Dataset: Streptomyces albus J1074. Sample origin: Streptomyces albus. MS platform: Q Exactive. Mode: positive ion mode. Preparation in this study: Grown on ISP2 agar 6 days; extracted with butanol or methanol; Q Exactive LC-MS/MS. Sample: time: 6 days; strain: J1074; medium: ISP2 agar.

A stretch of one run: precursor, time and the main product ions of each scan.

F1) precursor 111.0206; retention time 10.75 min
moz <- c(88.0047, 97.0099, 94.0654)
y <- c(999, 300, 51)

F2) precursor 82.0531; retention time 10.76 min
moz <- c(82.0531, 82.0658, 81.0453, 82.0486)
y <- c(999, 505, 422, 397)

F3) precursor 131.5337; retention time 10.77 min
moz <- c(88.0047, 97.0099, 115.9643, 121.9662, 116.9721)
y <- c(999, 337, 253, 120, 53)

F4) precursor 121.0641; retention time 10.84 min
moz <- c(81.0452, 121.0639, 93.0703, 91.0546)
y <- c(999, 771, 254, 73)

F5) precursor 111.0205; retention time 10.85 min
moz <- c(88.0047, 97.0100, 94.0655)
y <- c(999, 288, 49)

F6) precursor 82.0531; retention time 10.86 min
moz <- c(82.0531, 81.0453, 82.0657, 82.0486)
y <- c(999, 492, 423, 375)

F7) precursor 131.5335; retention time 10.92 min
moz <- c(88.0047, 97.0100, 115.9643, 121.9665, 116.9724)
y <- c(999, 336, 258, 101, 65)

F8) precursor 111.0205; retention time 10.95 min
moz <- c(88.0048, 97.0100)
y <- c(999, 315)

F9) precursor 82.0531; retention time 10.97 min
moz <- c(82.0531, 82.0657, 82.0486, 81.0452)
y <- c(999, 416, 361, 300)

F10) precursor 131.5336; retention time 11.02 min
moz <- c(88.0047, 97.0100, 115.9643, 116.9722, 121.9661)
y <- c(999, 296, 272, 64, 54)

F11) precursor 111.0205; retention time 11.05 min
moz <- c(88.0047, 97.0099)
y <- c(999, 332)

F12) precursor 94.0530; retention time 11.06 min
moz <- c(94.0531, 84.9061)
y <- c(999, 219)

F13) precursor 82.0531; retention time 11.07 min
moz <- c(82.0532, 82.0486, 81.0453, 82.0656)
y <- c(999, 551, 542, 520)

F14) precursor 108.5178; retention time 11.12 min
moz <- c(81.0704, 82.0656, 80.0501, 81.0453)
y <- c(999, 626, 348, 248)

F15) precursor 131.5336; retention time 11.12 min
moz <- c(88.0048, 97.0099, 115.9644, 121.9661)
y <- c(999, 332, 298, 129)

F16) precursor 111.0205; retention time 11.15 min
moz <- c(88.0047, 97.0099)
y <- c(999, 406)

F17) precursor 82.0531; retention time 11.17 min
moz <- c(82.0531, 82.0656, 81.0452, 82.0487)
y <- c(999, 598, 340, 319)

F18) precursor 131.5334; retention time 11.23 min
moz <- c(88.0048, 97.0100, 115.9643, 121.9666, 116.9724)
y <- c(999, 347, 254, 71, 49)

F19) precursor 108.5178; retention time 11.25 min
moz <- c(81.0704, 82.0657, 81.0453)
y <- c(999, 418, 363)

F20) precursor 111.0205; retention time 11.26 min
moz <- c(88.0047, 97.0099)
y <- c(999, 368)

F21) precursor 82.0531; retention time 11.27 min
moz <- c(82.0531, 81.0453, 82.0657, 82.0486)
y <- c(999, 525, 334, 316)

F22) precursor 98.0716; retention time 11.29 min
moz <- c(98.0717, 81.0453, 87.0042, 81.9697, 81.0704)
y <- c(999, 183, 13, 9, 9)

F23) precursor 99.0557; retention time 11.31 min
moz <- c(82.0657, 99.0557, 88.0048, 81.0704, 97.0100)
y <- c(999, 684, 355, 152, 141)

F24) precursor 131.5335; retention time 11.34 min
moz <- c(88.0048, 97.0100, 115.9643, 116.9724)
y <- c(999, 301, 265, 47)

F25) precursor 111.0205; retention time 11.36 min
moz <- c(88.0047, 97.0099)
y <- c(999, 252)

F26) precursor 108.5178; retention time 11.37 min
moz <- c(81.0705, 82.0657, 81.0450, 80.0502)
y <- c(999, 582, 155, 145)

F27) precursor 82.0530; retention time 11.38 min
moz <- c(82.0531, 81.0453, 82.0486, 82.0656)
y <- c(999, 460, 367, 331)

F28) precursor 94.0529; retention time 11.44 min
moz <- c(94.0656, 94.0533, 94.0416, 93.0452)
y <- c(999, 217, 165, 78)

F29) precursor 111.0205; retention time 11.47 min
moz <- c(88.0047, 97.0099)
y <- c(999, 389)

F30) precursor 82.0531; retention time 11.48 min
moz <- c(82.0531, 81.0452, 82.0656, 82.0486)
y <- c(999, 428, 427, 293)

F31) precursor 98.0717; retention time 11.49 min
moz <- c(98.0717, 81.0453, 87.0047, 80.0499)
y <- c(999, 223, 16, 9)

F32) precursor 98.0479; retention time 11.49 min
moz <- c(98.0479, 81.0453, 87.0047)
y <- c(999, 782, 34)

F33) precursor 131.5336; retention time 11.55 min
moz <- c(88.0047, 97.0099, 115.9642, 116.9721, 121.9662)
y <- c(999, 319, 244, 48, 47)

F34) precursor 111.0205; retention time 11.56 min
moz <- c(88.0047, 97.0099)
y <- c(999, 398)

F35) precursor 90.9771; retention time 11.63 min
moz <- c(88.0048, 89.0024, 84.9462, 86.9416)
y <- c(999, 477, 135, 67)

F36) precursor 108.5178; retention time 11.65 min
moz <- c(86.0069, 85.0074, 95.0122, 88.0047)
y <- c(999, 214, 94, 86)

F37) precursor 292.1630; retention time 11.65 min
moz <- c(228.8757, 246.8842, 268.8715, 184.8878, 202.8995, 286.8837, 201.8878, 167.8860, 200.8825, 210.8665, 218.8936, 178.8785, 219.8990)
y <- c(999, 420, 318, 219, 214, 169, 127, 75, 69, 66, 66, 62, 58)

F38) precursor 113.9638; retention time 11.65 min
moz <- c(113.9639, 90.9481, 91.0010, 100.0061)
y <- c(999, 506, 215, 69)

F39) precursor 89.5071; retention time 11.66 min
moz <- c(87.0045)
y <- c(999)

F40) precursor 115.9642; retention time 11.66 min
moz <- c(115.9643, 92.9488, 104.5860, 81.3527)
y <- c(999, 266, 33, 30)

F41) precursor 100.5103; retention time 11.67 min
moz <- c(89.0024, 98.0076, 86.9415)
y <- c(999, 357, 44)

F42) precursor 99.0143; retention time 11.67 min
moz <- c(87.0045, 88.0047, 97.0098, 90.9483, 96.0097)
y <- c(999, 763, 219, 80, 58)

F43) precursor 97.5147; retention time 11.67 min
moz <- c(86.0069, 88.9528, 95.0121)
y <- c(999, 82, 59)

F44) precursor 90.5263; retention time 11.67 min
moz <- c(88.0047, 84.9462)
y <- c(999, 172)

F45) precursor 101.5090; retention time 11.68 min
moz <- c(90.0012, 88.0236, 99.0064, 89.0025, 83.0497)
y <- c(999, 577, 333, 93, 41)

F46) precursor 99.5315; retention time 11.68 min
moz <- c(88.0047, 97.0099)
y <- c(999, 329)

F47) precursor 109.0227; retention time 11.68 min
moz <- c(86.0069, 95.0122)
y <- c(999, 60)

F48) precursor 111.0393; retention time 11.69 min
moz <- c(88.0047, 97.0100, 87.0046)
y <- c(999, 321, 98)

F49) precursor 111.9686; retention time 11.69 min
moz <- c(89.0025, 98.0077, 111.9688, 88.0048, 88.9528)
y <- c(999, 328, 99, 89, 50)

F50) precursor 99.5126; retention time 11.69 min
moz <- c(88.0047, 97.0099)
y <- c(999, 296)

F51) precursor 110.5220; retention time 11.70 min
moz <- c(87.0046, 88.0047)
y <- c(999, 163)

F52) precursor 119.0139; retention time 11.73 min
moz <- c(85.0074, 91.0547, 113.9640, 94.0126, 83.9304, 85.9458)
y <- c(999, 335, 109, 65, 55, 54)

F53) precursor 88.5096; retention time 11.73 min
moz <- c(86.0069)
y <- c(999)

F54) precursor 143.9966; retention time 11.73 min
moz <- c(116.9721, 114.9565, 84.9602, 115.9636, 117.9799, 98.9617, 113.9639, 132.9667, 84.9463)
y <- c(999, 302, 256, 203, 146, 133, 118, 74, 44)

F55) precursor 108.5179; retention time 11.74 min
moz <- c(86.0069, 85.0074, 95.0122, 88.9528)
y <- c(999, 107, 67, 49)

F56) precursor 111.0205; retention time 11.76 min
moz <- c(88.0047, 97.0099, 87.0045)
y <- c(999, 347, 217)

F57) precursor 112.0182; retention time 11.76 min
moz <- c(89.0024, 98.0076, 88.9528, 88.0047)
y <- c(999, 355, 118, 58)

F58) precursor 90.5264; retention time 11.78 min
moz <- c(88.0047, 87.0045, 84.9462)
y <- c(999, 151, 135)

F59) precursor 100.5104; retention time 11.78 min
moz <- c(89.0024, 98.0076, 88.0050)
y <- c(999, 424, 46)

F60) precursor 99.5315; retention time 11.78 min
moz <- c(88.0047, 97.0098, 87.0045)
y <- c(999, 361, 110)

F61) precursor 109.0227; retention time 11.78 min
moz <- c(86.0069, 95.0121)
y <- c(999, 65)

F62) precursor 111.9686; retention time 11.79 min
moz <- c(89.0024, 111.9686, 98.0077, 88.9529, 88.0049)
y <- c(999, 336, 326, 248, 61)

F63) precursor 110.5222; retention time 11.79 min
moz <- c(87.0045, 88.0046, 96.0097)
y <- c(999, 141, 40)

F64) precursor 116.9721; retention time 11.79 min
moz <- c(113.9639, 116.9734, 87.0045, 94.0124, 80.9455, 84.9601, 98.9618, 90.9482, 98.9562)
y <- c(999, 540, 340, 330, 193, 112, 91, 90, 64)

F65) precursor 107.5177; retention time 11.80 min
moz <- c(85.0074, 87.0046, 91.0549, 94.0124, 80.0583)
y <- c(999, 214, 186, 86, 52)

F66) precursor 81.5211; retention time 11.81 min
moz <- c(81.0176, 81.0704)
y <- c(999, 938)

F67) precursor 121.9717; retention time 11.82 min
moz <- c(116.9664, 80.9456, 98.9560)
y <- c(999, 908, 224)

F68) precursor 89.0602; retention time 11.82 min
moz <- c(87.0045)
y <- c(999)

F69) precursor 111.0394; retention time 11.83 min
moz <- c(88.0047, 97.0099, 87.0046)
y <- c(999, 250, 130)

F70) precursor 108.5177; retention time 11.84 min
moz <- c(86.0069, 85.0074, 88.0048, 95.0120, 88.9528)
y <- c(999, 133, 101, 56, 40)

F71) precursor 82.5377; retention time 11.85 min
moz <- c(80.0350)
y <- c(999)

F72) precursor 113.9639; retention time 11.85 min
moz <- c(113.9639, 90.9481)
y <- c(999, 481)

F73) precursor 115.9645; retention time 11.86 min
moz <- c(115.9643, 92.9486, 90.9482, 113.9640, 93.0370, 98.9615, 97.9539, 86.9000)
y <- c(999, 518, 155, 138, 112, 30, 29, 27)

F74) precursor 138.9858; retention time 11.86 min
moz <- c(115.9706, 116.9722, 138.9860, 113.9639, 121.0286, 97.9597, 98.9617, 90.9483, 131.9742, 93.0704)
y <- c(999, 765, 754, 356, 132, 132, 93, 80, 60, 44)
